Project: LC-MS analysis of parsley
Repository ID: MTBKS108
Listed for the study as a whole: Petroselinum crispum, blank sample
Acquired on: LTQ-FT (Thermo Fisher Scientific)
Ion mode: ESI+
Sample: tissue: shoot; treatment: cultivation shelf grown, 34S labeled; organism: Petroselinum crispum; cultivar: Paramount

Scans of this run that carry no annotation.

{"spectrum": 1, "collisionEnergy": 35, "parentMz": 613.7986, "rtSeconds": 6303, "ms2": [[586.1614, 1.00]]}

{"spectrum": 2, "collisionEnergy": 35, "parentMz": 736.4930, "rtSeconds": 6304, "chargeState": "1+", "ms2": [[483.5572, 0.63], [557.6747, 1.00]]}

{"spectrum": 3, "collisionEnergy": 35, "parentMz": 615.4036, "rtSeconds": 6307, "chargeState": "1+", "ms2": [[221.0722, 0.17], [286.3112, 0.15], [389.3301, 0.06], [407.4721, 0.06], [505.3597, 0.09], [509.4249, 0.10], [523.4859, 1.00], [557.5025, 0.06], [579.4899, 0.07], [597.5714, 0.55]]}

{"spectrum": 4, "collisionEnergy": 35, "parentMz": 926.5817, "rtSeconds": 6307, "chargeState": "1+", "ms2": [[585.4651, 1.00]]}

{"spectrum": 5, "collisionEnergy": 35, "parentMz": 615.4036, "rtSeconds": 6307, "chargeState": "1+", "ms2": [[221.1007, 0.11], [286.2123, 0.11], [287.2650, 0.15], [378.3776, 0.07], [506.4059, 0.12], [523.3851, 0.69], [524.5004, 1.00], [580.3985, 0.07], [597.4565, 0.25], [598.5609, 0.55]]}

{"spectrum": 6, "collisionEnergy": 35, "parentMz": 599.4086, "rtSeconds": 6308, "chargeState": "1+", "ms2": [[221.0917, 0.21], [281.3197, 0.08], [365.4020, 0.08], [442.4099, 0.08], [507.4090, 0.61], [508.4623, 1.00], [563.4785, 0.07], [564.5602, 0.11], [581.5249, 0.50], [582.6066, 0.53]]}

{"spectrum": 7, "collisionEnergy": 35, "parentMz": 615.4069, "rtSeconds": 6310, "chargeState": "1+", "ms2": [[221.1749, 0.11], [286.2183, 0.13], [377.2043, 0.06], [389.3384, 0.07], [451.1898, 0.06], [505.4593, 0.07], [509.4728, 0.06], [523.3776, 1.00], [579.5272, 0.09], [597.4885, 0.59]]}

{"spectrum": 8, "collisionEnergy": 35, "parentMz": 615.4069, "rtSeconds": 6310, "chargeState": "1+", "ms2": [[221.2012, 0.23], [286.2541, 0.19], [287.3431, 0.07], [389.2507, 0.10], [523.4289, 1.00], [524.4708, 0.61], [557.5325, 0.08], [579.7405, 0.07], [597.4811, 0.70], [598.5281, 0.48]]}

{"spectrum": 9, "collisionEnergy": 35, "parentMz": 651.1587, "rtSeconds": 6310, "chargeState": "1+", "ms2": [[271.0685, 1.00], [433.2072, 0.05], [475.2410, 0.04], [519.2241, 0.66], [565.2698, 0.05]]}

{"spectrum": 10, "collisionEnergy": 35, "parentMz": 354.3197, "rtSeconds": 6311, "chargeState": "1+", "ms2": [[295.3118, 0.06], [313.1165, 1.00], [330.9968, 0.45], [336.2504, 0.03]]}

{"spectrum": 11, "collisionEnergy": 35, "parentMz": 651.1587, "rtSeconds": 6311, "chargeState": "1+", "ms2": [[271.1174, 1.00], [272.1730, 0.24], [433.1382, 0.05], [475.1884, 0.03], [519.1650, 0.60], [520.1332, 0.24], [565.1324, 0.06]]}

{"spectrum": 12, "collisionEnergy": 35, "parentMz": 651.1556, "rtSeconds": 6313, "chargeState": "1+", "ms2": [[271.0686, 1.00], [433.1690, 0.04], [475.1940, 0.05], [519.2114, 0.66], [565.0961, 0.07]]}

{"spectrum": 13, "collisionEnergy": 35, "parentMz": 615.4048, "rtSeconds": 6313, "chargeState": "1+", "ms2": [[221.1543, 0.18], [286.1374, 0.18], [377.3516, 0.08], [389.2273, 0.14], [505.5706, 0.09], [523.4872, 1.00], [541.5359, 0.07], [574.0776, 0.07], [579.5347, 0.15], [597.5220, 0.44]]}

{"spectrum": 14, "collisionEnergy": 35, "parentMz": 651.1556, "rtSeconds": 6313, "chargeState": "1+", "ms2": [[271.0597, 1.00], [272.1442, 0.40], [433.1614, 0.06], [519.1458, 0.56], [520.1509, 0.39], [565.4191, 0.04], [566.2969, 0.05], [634.7270, 0.04]]}

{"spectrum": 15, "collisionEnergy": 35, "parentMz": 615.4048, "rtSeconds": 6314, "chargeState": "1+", "ms2": [[294.8557, 0.13], [391.2752, 0.22], [523.4354, 0.56], [524.5499, 0.73], [542.0261, 0.15], [575.0939, 0.27], [595.9183, 0.34], [598.0745, 1.00], [598.8383, 0.17], [607.1854, 0.12]]}

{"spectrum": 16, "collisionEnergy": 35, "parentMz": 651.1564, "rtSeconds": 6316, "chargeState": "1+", "ms2": [[271.0745, 1.00], [433.0992, 0.04], [519.1388, 0.63], [565.1121, 0.08]]}

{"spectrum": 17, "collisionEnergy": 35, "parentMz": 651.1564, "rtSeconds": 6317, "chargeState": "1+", "ms2": [[271.0905, 1.00], [272.1413, 0.37], [433.2040, 0.04], [475.3484, 0.06], [519.1487, 0.57], [520.1412, 0.49], [565.0056, 0.05], [566.2318, 0.07], [633.9693, 0.04], [642.8677, 0.03]]}

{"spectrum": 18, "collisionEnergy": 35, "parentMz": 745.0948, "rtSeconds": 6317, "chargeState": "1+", "ms2": [[616.1830, 0.06], [672.4054, 0.07], [678.3008, 0.06], [691.3002, 0.08], [698.9462, 0.11], [703.9847, 1.00], [721.9930, 0.15], [722.7667, 0.07], [726.9259, 0.22], [727.5657, 0.07]]}

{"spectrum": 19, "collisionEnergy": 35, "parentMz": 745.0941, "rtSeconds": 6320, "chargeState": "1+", "ms2": [[625.7419, 0.09], [655.2694, 0.07], [674.0295, 0.07], [683.2095, 0.09], [686.5035, 0.07], [703.9521, 1.00], [713.7515, 0.10], [721.8420, 0.07], [723.7610, 0.07], [726.6008, 0.07]]}

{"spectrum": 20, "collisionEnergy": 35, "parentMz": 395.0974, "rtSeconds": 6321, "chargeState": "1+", "ms2": [[147.0412, 1.00], [291.1199, 0.16], [351.2256, 0.14], [353.6894, 0.17], [373.9890, 0.08], [374.7961, 0.08], [376.9326, 0.40], [377.9221, 0.08], [385.4021, 0.14], [386.2473, 0.11]]}

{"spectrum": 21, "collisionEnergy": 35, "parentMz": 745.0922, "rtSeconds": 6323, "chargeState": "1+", "ms2": [[571.8868, 0.10], [573.2875, 0.16], [656.3098, 0.11], [667.5176, 0.09], [675.4603, 0.09], [701.2560, 0.08], [703.0456, 0.09], [704.1253, 1.00], [721.7370, 0.24], [727.3205, 0.16]]}

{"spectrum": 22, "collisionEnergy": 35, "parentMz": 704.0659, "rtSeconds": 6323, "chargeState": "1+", "ms2": [[384.1821, 0.22], [410.2403, 0.14], [486.1317, 1.00], [572.0739, 0.33], [655.9930, 0.34], [667.9854, 0.19], [672.9236, 0.17], [674.1515, 0.43], [685.8632, 0.41], [690.0770, 0.16]]}

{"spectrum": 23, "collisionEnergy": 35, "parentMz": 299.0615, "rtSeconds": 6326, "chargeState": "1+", "ms2": [[200.8463, 0.06], [239.0201, 0.06], [251.0468, 0.04], [253.0447, 0.07], [255.0404, 0.22], [257.8701, 0.41], [268.7558, 0.15], [271.1289, 0.15], [276.8734, 0.11], [281.0374, 1.00]]}

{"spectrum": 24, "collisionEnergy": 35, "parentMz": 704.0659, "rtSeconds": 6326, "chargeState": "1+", "ms2": [[425.3815, 0.28], [426.1345, 0.35], [486.2106, 1.00], [572.1028, 0.89], [656.3304, 0.32], [661.1197, 0.34], [667.6017, 0.27], [668.4456, 0.36], [674.0599, 0.29], [685.8169, 0.34]]}

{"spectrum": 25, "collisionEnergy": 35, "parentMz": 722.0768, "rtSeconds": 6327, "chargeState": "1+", "ms2": [[391.9767, 0.75], [456.3607, 0.45], [628.3415, 0.39], [632.6302, 0.55], [684.6989, 0.59], [698.9249, 0.39], [701.6429, 0.83], [703.5412, 0.76], [705.6359, 1.00], [706.7300, 0.42]]}

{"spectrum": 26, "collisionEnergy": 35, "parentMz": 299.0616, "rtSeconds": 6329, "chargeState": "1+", "ms2": [[239.0442, 0.18], [241.0258, 0.09], [255.0007, 0.15], [257.1100, 0.09], [257.8334, 0.11], [263.0920, 0.11], [268.8151, 0.10], [270.9278, 0.18], [281.1119, 1.00], [290.0330, 0.08]]}

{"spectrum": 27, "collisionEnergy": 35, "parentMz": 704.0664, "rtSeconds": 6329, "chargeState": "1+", "ms2": [[426.1808, 0.42], [449.9916, 0.27], [486.0915, 1.00], [572.0546, 0.94], [659.8065, 0.23], [674.0090, 0.60], [675.4534, 0.41], [682.0750, 0.85], [686.0629, 0.34], [689.3364, 0.36]]}

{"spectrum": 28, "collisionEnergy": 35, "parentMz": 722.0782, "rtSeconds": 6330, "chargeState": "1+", "ms2": [[602.6441, 0.56], [625.3965, 0.42], [633.1976, 0.47], [645.9130, 0.47], [674.7089, 0.51], [683.3760, 1.00], [703.3652, 0.93], [704.6262, 0.49], [706.5488, 0.41], [714.0292, 0.35]]}

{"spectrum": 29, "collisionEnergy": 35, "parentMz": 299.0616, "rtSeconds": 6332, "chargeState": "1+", "ms2": [[227.0486, 0.09], [253.1367, 0.16], [255.2245, 0.07], [256.7711, 0.08], [257.9729, 0.08], [269.1717, 0.13], [271.0846, 0.34], [281.0579, 1.00], [283.3036, 0.12], [284.2961, 0.08]]}

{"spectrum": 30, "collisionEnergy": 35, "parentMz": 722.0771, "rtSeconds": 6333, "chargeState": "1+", "ms2": [[558.4211, 0.60], [569.7022, 0.54], [589.3580, 0.75], [631.9099, 0.59], [668.4062, 0.93], [695.1603, 0.62], [698.0042, 0.91], [707.6853, 1.00], [712.6207, 0.78], [713.2521, 0.54]]}

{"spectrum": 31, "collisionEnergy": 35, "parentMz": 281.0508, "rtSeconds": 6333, "ms2": [[249.0814, 0.07], [262.9057, 0.06], [265.0063, 1.00]]}

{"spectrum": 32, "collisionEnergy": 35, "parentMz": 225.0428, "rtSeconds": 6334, "ms2": [[178.9363, 0.03], [181.0752, 0.11], [183.8688, 0.05], [189.0716, 0.07], [197.0218, 0.08], [207.0140, 0.44], [208.9788, 1.00], [211.0110, 0.08], [212.0042, 0.03]]}

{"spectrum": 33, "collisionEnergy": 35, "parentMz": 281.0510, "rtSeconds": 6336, "ms2": [[249.0818, 0.08], [262.8360, 0.07], [265.0651, 1.00]]}

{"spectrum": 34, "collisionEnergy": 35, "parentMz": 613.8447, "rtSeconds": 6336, "ms2": [[499.7521, 0.35], [504.5872, 0.32], [540.8198, 0.32], [541.9368, 0.58], [583.2496, 0.38], [588.1566, 0.34], [591.9099, 0.78], [595.3586, 1.00], [604.5158, 0.57], [610.9437, 0.53]]}

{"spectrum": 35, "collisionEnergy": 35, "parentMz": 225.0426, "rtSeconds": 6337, "ms2": [[180.8876, 0.06], [183.8903, 0.06], [197.1178, 0.10], [207.0101, 0.45], [209.0254, 1.00], [210.9248, 0.03]]}

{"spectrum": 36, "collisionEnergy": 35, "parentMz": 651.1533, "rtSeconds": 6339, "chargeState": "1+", "ms2": [[271.0920, 1.00], [403.2872, 0.04], [475.1169, 0.08], [519.2659, 0.52], [532.1522, 0.05], [607.3777, 0.03], [632.7350, 0.08], [642.1047, 0.06]]}

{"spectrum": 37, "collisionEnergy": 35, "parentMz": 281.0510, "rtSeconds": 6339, "ms2": [[249.0629, 0.07], [262.8788, 0.07], [265.0143, 1.00]]}

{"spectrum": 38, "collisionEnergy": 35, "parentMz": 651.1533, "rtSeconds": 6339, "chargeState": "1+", "ms2": [[224.8810, 0.09], [271.0673, 0.98], [272.1653, 1.00], [519.3093, 0.31], [520.1481, 0.24], [605.5371, 0.17], [610.7657, 0.20], [616.1422, 0.11], [633.3173, 0.15], [637.9675, 0.11]]}

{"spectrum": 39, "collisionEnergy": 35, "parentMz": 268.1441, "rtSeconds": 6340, "ms2": [[194.0168, 0.04], [212.0257, 1.00], [225.0881, 0.04], [227.1279, 0.08], [238.2137, 0.03], [240.1198, 0.04], [249.8353, 0.21], [252.0827, 0.11], [259.0914, 0.04]]}

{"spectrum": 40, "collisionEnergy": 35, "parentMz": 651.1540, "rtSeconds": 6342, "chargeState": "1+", "ms2": [[271.1915, 1.00], [313.2489, 0.04], [519.2635, 0.59], [565.1248, 0.12], [623.3244, 0.05], [626.9681, 0.05], [629.8294, 0.04], [632.8949, 0.11], [639.4152, 0.04], [642.2790, 0.06]]}

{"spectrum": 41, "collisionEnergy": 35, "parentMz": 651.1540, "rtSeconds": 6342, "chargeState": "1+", "ms2": [[271.1551, 0.81], [272.1844, 0.78], [519.3479, 1.00], [520.1495, 0.79], [606.2642, 0.36], [607.9583, 0.21], [610.7134, 0.20], [626.4740, 0.27], [633.9597, 0.32], [642.2875, 0.24]]}

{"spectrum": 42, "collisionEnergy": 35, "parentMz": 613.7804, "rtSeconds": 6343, "ms2": [[457.7396, 0.44], [507.4205, 0.73], [558.9597, 0.42], [568.9212, 0.61], [572.0101, 0.54], [584.7357, 1.00], [590.4984, 0.52], [591.4632, 0.68], [593.4560, 0.52], [595.4293, 0.55]]}

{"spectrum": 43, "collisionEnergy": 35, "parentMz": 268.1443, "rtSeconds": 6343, "ms2": [[212.0491, 1.00], [225.1468, 0.04], [249.7960, 0.25], [252.1266, 0.05]]}

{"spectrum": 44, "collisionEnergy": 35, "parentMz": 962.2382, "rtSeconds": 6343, "ms2": [[773.8261, 0.58], [904.9860, 0.28], [917.3168, 1.00], [930.7415, 0.82], [940.1359, 0.55], [943.7036, 0.48], [946.3567, 0.94]]}

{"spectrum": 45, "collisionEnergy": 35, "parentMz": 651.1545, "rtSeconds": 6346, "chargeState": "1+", "ms2": [[271.1693, 1.00], [519.2692, 0.70], [550.5085, 0.04], [568.6918, 0.04], [590.5529, 0.04], [598.3465, 0.05], [632.3063, 0.06], [635.8501, 0.09]]}

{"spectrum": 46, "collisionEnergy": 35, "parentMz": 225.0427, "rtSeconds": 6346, "ms2": [[180.9155, 0.19], [189.1289, 0.04], [196.9749, 0.05], [207.0210, 0.40], [209.0418, 1.00], [211.0364, 0.05]]}

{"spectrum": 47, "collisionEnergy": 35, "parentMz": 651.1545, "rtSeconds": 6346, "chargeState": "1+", "ms2": [[271.1485, 1.00], [272.1014, 0.85], [519.1902, 0.50], [520.3112, 0.22], [588.3941, 0.21], [592.4596, 0.16], [615.3488, 0.22], [624.5805, 0.18], [629.7310, 0.18], [633.5733, 0.35]]}

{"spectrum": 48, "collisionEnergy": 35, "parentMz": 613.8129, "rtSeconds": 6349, "ms2": [[479.7002, 0.56], [523.8580, 0.70], [548.9119, 0.40], [555.1628, 0.65], [577.4012, 0.61], [579.1685, 0.38], [582.1467, 0.56], [591.8831, 0.47], [595.9302, 1.00], [601.7416, 0.87]]}

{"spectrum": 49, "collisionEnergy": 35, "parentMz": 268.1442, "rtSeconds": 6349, "ms2": [[212.1361, 1.00], [223.8471, 0.05], [240.0229, 0.06], [249.9160, 0.24], [252.0725, 0.09]]}

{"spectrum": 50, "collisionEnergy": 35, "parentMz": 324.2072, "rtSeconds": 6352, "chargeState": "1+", "ms2": [[212.1054, 0.03], [268.2141, 1.00]]}

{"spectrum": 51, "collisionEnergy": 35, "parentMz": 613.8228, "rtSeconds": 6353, "ms2": [[559.4686, 0.47], [561.1728, 0.55], [567.8721, 0.48], [572.0860, 0.82], [575.9743, 0.53], [578.3592, 0.83], [585.5094, 0.63], [590.2291, 1.00], [600.5103, 0.68], [604.7310, 0.70]]}

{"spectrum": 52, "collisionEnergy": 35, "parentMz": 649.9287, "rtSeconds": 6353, "ms2": [[271.1060, 0.72], [349.4072, 0.72], [561.4590, 0.89], [570.1075, 0.72], [576.3724, 1.00], [585.1219, 0.83], [592.3143, 0.72], [603.6513, 0.68], [604.9659, 0.72], [634.9209, 0.72]]}

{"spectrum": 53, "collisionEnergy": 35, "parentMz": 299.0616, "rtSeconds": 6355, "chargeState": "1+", "ms2": [[134.9812, 0.06], [184.0359, 0.05], [228.1538, 0.05], [254.9843, 0.16], [258.1855, 0.09], [270.9428, 0.09], [277.1785, 0.17], [281.0080, 1.00], [284.9261, 0.05], [290.3541, 0.21]]}

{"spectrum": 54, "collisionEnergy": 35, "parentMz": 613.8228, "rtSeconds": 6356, "ms2": [[457.0869, 0.44], [468.1210, 0.36], [477.1356, 0.54], [511.5114, 0.54], [520.8314, 0.46], [526.7245, 0.45], [570.9068, 0.42], [591.0397, 1.00], [595.5971, 0.35], [604.7037, 0.58]]}

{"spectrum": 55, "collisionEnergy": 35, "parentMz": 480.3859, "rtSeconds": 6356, "ms2": [[389.8134, 0.37], [391.0431, 0.34], [423.0249, 0.24], [435.7776, 0.54], [436.8832, 0.84], [438.2056, 0.27], [461.8483, 1.00], [462.7387, 0.47], [464.8687, 0.49], [470.4942, 0.43]]}

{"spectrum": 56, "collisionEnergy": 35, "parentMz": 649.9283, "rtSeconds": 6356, "ms2": [[545.9377, 1.00], [555.4067, 0.51], [576.6057, 0.77], [591.6387, 0.46], [604.3934, 0.38], [621.4141, 0.57], [636.9473, 0.50], [648.2491, 0.80]]}

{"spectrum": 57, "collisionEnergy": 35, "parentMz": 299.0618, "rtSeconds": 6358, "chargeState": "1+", "ms2": [[141.0153, 0.07], [166.9323, 0.07], [210.9465, 0.07], [227.2140, 0.10], [271.1337, 0.27], [278.8195, 0.08], [280.9834, 1.00], [282.8975, 0.07], [285.0812, 0.07], [294.3546, 0.16]]}

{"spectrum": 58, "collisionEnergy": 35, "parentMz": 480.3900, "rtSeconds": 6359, "ms2": [[320.8337, 0.29], [390.9936, 0.46], [421.1059, 0.29], [423.3603, 0.61], [434.8435, 0.26], [435.8391, 0.39], [436.7207, 0.38], [462.2449, 0.49], [464.7905, 0.26], [475.5109, 1.00]]}

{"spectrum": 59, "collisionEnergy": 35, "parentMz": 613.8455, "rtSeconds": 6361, "ms2": [[495.2380, 0.25], [519.9455, 0.28], [556.0195, 0.31], [577.5378, 0.48], [578.7834, 0.28], [585.3951, 0.42], [590.4774, 1.00], [591.2133, 0.99], [598.8140, 0.37], [600.0425, 0.60]]}

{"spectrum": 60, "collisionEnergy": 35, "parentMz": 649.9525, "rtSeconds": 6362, "ms2": [[404.4086, 0.58], [596.6710, 0.78], [605.7486, 0.97], [606.4498, 0.91], [622.5799, 0.63], [627.2045, 0.82], [641.2186, 0.77], [649.9540, 1.00]]}

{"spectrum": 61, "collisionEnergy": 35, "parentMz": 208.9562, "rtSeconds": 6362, "ms2": [[190.9300, 1.00], [192.9012, 0.03]]}

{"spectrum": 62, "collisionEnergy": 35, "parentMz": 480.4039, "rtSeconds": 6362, "ms2": [[318.6839, 0.42], [377.0239, 0.25], [389.8516, 0.90], [393.3006, 0.23], [436.0239, 0.59], [457.9393, 0.50], [459.0405, 0.47], [460.8021, 0.26], [462.4891, 1.00], [464.9957, 0.44]]}

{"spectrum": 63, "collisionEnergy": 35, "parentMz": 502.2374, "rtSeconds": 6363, "ms2": [[369.0292, 0.42], [408.1223, 0.32], [419.8690, 0.32], [459.9090, 0.84], [465.0450, 0.38], [466.8543, 0.98], [478.8558, 0.42], [483.9089, 1.00], [485.2666, 0.29], [493.5297, 0.65]]}

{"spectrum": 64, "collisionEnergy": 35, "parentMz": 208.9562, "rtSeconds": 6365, "ms2": [[190.9548, 1.00], [193.1032, 0.06]]}

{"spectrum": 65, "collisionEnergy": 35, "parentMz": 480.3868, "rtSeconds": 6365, "ms2": [[392.9126, 0.54], [421.0692, 0.42], [434.4891, 0.99], [435.3797, 1.00], [436.9014, 0.63], [455.8731, 0.48], [461.7967, 0.76], [464.7835, 0.94], [466.3048, 0.67], [470.9701, 0.50]]}

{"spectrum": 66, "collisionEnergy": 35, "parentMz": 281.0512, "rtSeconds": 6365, "ms2": [[248.9810, 0.04], [262.9752, 0.07], [265.0665, 1.00]]}

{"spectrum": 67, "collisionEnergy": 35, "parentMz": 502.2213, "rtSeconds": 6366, "ms2": [[404.1164, 0.58], [430.4371, 0.68], [460.0949, 0.68], [460.8003, 0.71], [467.9738, 1.00], [472.8774, 0.73], [483.9981, 0.82], [485.0285, 0.73], [493.7315, 0.54], [494.7750, 0.78]]}

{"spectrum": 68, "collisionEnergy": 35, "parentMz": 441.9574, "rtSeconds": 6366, "ms2": [[367.7014, 1.00], [370.2862, 0.25], [378.0321, 0.36], [384.1762, 0.31], [386.2978, 0.31], [406.0907, 0.57], [412.2957, 0.44], [422.2388, 0.65], [424.2126, 0.50], [432.6654, 0.67]]}

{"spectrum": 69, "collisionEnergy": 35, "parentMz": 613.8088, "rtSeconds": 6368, "ms2": [[469.0494, 0.51], [479.8572, 0.39], [521.2370, 0.49], [523.7383, 0.70], [540.0117, 0.36], [571.8649, 0.40], [585.0671, 0.54], [595.9960, 0.34], [604.7017, 0.45], [608.0449, 1.00]]}

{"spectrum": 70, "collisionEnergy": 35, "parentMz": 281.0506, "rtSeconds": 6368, "ms2": [[248.9579, 0.06], [262.8195, 0.05], [265.1125, 1.00]]}

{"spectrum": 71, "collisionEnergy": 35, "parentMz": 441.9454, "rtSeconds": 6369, "ms2": [[326.3309, 0.64], [361.3452, 0.32], [367.7728, 0.68], [384.6683, 0.39], [406.4970, 0.31], [410.9452, 1.00], [414.0909, 0.36], [423.1328, 0.75], [423.9879, 0.64], [432.8654, 0.71]]}

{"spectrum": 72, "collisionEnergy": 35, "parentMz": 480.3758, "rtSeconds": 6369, "ms2": [[315.6828, 0.30], [363.7898, 0.32], [376.1945, 0.29], [389.7323, 0.45], [417.8996, 0.76], [420.8761, 0.49], [435.9384, 0.39], [449.7280, 0.29], [462.0732, 1.00], [465.9070, 0.49]]}

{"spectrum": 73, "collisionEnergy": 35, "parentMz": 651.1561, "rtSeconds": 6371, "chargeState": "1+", "ms2": [[270.1293, 0.08], [271.1252, 1.00], [403.2833, 0.08], [492.9409, 0.05], [519.1503, 0.35], [587.6082, 0.07], [621.9278, 0.06], [641.6353, 0.20], [642.7512, 0.22]]}

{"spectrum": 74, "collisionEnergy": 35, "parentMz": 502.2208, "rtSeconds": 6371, "ms2": [[398.7551, 0.30], [403.3920, 0.39], [413.8191, 0.69], [452.4193, 0.81], [459.0585, 0.46], [479.5204, 0.37], [481.4693, 1.00], [484.3938, 0.99], [492.7975, 0.62]]}

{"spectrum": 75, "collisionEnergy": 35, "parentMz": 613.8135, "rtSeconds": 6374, "ms2": [[183.1686, 0.29], [523.6154, 0.38], [553.7882, 1.00], [555.8896, 0.22], [581.8915, 0.35], [584.7810, 0.44], [585.6723, 0.35], [595.3674, 1.00], [606.3708, 0.59], [609.2573, 0.66]]}

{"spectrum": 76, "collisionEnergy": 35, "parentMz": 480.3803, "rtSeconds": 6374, "ms2": [[318.9317, 0.44], [331.0548, 0.37], [408.9300, 0.98], [425.7000, 0.40], [436.9715, 0.81], [444.2889, 0.36], [446.0076, 0.37], [458.2916, 0.67], [462.0202, 1.00], [471.4910, 0.81]]}

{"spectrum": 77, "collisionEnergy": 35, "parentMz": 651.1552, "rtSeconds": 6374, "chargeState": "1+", "ms2": [[271.2223, 1.00], [432.7489, 0.10], [519.1547, 0.54], [576.3119, 0.18], [627.4290, 0.28], [632.9100, 0.13], [635.8982, 0.13], [637.1104, 0.18]]}

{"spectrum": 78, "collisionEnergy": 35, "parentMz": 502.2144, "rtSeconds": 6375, "ms2": [[253.8953, 0.40], [410.2437, 0.37], [432.2498, 0.30], [446.0459, 0.58], [458.2430, 1.00], [467.0150, 0.40], [471.8590, 0.27], [492.4778, 0.52], [493.4228, 0.64], [499.6997, 0.33]]}

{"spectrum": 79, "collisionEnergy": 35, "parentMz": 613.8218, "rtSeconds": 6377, "ms2": [[459.5778, 0.32], [555.3331, 1.00], [583.4683, 0.50]]}

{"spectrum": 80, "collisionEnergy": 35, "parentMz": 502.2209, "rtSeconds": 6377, "ms2": [[399.9613, 0.51], [429.3769, 0.56], [457.2892, 0.54], [458.7006, 0.19], [472.0509, 0.26], [478.3911, 0.65], [481.9565, 0.83], [483.7182, 1.00]]}

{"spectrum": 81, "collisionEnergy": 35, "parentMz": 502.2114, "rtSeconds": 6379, "ms2": [[385.8003, 0.30], [416.7278, 0.47], [429.4788, 0.47], [439.7384, 0.73], [458.1959, 1.00], [466.2213, 0.50], [474.0979, 0.40], [480.4592, 0.40], [483.7481, 0.40], [487.4052, 0.91]]}

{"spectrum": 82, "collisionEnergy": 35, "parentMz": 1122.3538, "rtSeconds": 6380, "ms2": [[990.2107, 1.00], [1099.0062, 0.49]]}

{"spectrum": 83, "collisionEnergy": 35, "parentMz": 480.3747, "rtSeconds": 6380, "ms2": [[390.0742, 1.00], [418.8164, 0.89], [419.9905, 0.33], [439.0871, 0.71], [441.7986, 0.80], [444.0068, 0.36], [461.9577, 0.41], [465.0027, 0.83], [467.8737, 0.32]]}

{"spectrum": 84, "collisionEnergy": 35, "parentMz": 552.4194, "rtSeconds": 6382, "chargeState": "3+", "ms2": [[538.6520, 0.87], [542.8077, 1.00], [561.2335, 0.70]]}

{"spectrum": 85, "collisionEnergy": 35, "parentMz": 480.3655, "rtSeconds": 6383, "ms2": [[378.0106, 0.51], [389.9221, 0.48], [424.3510, 0.72], [453.9363, 0.37], [461.3448, 0.43], [470.9828, 1.00]]}

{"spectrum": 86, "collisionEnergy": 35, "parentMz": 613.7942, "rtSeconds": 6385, "ms2": [[524.0500, 1.00]]}

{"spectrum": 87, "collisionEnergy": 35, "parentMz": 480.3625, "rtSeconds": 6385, "ms2": [[373.9570, 0.38], [376.8540, 1.00], [379.0818, 0.76], [408.1347, 0.34], [435.1376, 0.68], [438.3784, 0.59], [445.9525, 0.58], [465.0004, 0.47], [469.1209, 0.55], [470.7971, 0.76]]}

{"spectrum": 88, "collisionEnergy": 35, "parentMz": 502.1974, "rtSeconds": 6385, "ms2": [[236.1307, 1.00], [444.1826, 0.98], [474.3076, 0.60]]}

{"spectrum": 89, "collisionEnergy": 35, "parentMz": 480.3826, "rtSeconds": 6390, "ms2": [[318.9211, 0.27], [347.0523, 0.27], [407.8068, 0.24], [420.9791, 0.41], [428.2530, 0.42], [433.8050, 0.24], [435.8372, 1.00], [439.0073, 0.45], [450.1270, 0.27], [459.3123, 0.44]]}

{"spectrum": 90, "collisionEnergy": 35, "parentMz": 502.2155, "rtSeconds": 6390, "ms2": [[322.0225, 0.42], [430.8553, 0.38], [454.1994, 0.79], [456.1104, 0.77], [457.1829, 0.53], [467.9019, 1.00], [471.8305, 0.83], [484.2350, 0.66], [486.0489, 0.75], [494.5984, 0.90]]}

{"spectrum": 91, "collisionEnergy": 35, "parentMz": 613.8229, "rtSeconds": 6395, "ms2": [[577.1106, 1.00]]}
